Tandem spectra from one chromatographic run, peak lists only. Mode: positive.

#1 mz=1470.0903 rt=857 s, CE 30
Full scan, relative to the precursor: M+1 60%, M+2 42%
strong (>30%): 577.5179 611.5385
medium (5-30%): 168.1071 235.1545

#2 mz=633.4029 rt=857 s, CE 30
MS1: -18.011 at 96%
strong (>30%): 196.0794 202.9824 375.2412 458.6849

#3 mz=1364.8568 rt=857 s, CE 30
strong (>30%): 701.4144 702.4136
medium (5-30%): 161.8952 195.0745 246.7866 273.3298

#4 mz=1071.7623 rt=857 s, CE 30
strong (>30%): 122.4268 124.9697 133.4406 277.5643 329.7869

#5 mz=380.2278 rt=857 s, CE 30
strong (>30%): 144.9951 170.0806 299.1282 343.0582

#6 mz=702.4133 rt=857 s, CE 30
strong (>30%): 89.0597 123.1177 133.0860 479.3816 702.4087
medium (5-30%): 125.8892

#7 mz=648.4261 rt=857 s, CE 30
strong (>30%): 72.7940 81.4010 108.2271 171.4081 289.3461 639.7180

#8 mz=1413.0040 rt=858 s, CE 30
strong (>30%): 192.7976 414.7509 497.2855 1356.2903

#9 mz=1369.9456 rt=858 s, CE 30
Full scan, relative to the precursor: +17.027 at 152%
strong (>30%): 495.2666 551.3284 607.3911 663.4551
medium (5-30%): 439.2055
weak (<5%): 897.9113

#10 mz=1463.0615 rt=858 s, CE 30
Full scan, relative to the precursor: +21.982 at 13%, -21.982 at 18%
strong (>30%): 184.0730 577.5189
medium (5-30%): 194.8555 291.0617 578.5198 603.5377 604.5287 607.8047 639.5223 822.6078 1162.0924

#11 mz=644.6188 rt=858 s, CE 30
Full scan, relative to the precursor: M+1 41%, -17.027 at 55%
strong (>30%): 71.0857 85.1012 89.0597 97.1013 111.1169 113.0599 125.1323 133.0860 220.7539 338.6891 345.1408 409.2089
medium (5-30%): 501.5999

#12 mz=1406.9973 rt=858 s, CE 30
strong (>30%): 400.4289 603.5311 835.0656 842.4882

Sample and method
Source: Caenorhabditis elegans
Mass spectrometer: Thermo Orbitrap ID-X Tribrid
Material: whole worms (day 1 adults)
Genotype: wild type
Medium: NGM plates with OP50, 51 mM NaCl
Time: day 1 adult
Method: positive mode lipidomics, C18
Sample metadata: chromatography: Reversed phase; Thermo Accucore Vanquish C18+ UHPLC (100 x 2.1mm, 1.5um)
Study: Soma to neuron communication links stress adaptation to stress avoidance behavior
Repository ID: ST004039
